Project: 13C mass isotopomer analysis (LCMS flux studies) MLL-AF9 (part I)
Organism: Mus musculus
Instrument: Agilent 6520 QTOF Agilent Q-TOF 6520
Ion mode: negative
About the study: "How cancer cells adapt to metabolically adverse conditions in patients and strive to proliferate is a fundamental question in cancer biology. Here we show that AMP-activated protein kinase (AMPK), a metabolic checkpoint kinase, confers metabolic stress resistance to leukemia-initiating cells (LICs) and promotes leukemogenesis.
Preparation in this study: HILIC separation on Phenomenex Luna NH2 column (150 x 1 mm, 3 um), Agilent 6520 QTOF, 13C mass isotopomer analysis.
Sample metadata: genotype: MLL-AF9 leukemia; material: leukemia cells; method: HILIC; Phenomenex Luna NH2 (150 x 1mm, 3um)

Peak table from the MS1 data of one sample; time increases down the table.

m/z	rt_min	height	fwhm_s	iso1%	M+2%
653.121	7.09	1.5e3	10	-	-
746.519	7.11	2.7e3	45	-	-
522.103	7.11	1.8e3	24	-	-
243.082	7.11	1.7e3	57	-	-
884.571	7.13	1.8e3	45	-	-
678.541	7.13	1.2e3	11	-	-
272.999	7.14	2.8e3	32	-	-
677.546	7.14	2.2e3	32	-	-
528.105	7.14	1.8e3	36	-	-
734.534	7.14	1.5e3	57	-	-
761.547	7.14	1.3e3	17	-	-
1132.601	7.14	1.3e3	23	-	-
620.468	7.14	1.3e3	12	-	-
479.171	7.14	1.2e3	12	-	-
910.556	7.16	4.9e3	44	-	-
847.542	7.16	2.1e3	27	-	-
1007.585	7.16	2.1e3	27	-	-
744.558	7.16	2.0e3	50	-	-
763.531	7.16	1.6e3	14	-	-
1032.585	7.16	1.2e3	25	-	-
686.604	7.16	1.2e3	87	-	-
805.548	7.16	1.2e3	26	-	-
746.527	7.18	2.4e3	13	-	-
317.115	7.18	1.3e3	28	-	-
417.998	7.19	1.7e3	34	-	-
778.135	7.19	1.4e3	24	-	-
396.016	7.19	1.2e3	21	-	-
624.064	7.21	5.2e3	16	20	24
251.019	7.21	3.1e3	19	-	-
250.023	7.21	2.2e3	19	-	-
523.029	7.21	1.6e3	18	-	-
320.126	7.21	1.6e3	14	-	-
748.554	7.21	1.5e3	18	-	-
883.572	7.23	5.6e3	44	-	-
740.550	7.23	4.4e3	38	-	-
501.065	7.23	4.3e3	5	-	-
874.094	7.23	3.6e3	13	29	42
1006.584	7.23	3.4e3	29	-	-
912.568	7.23	2.8e3	46	44	-
756.153	7.23	2.8e3	20	31	-
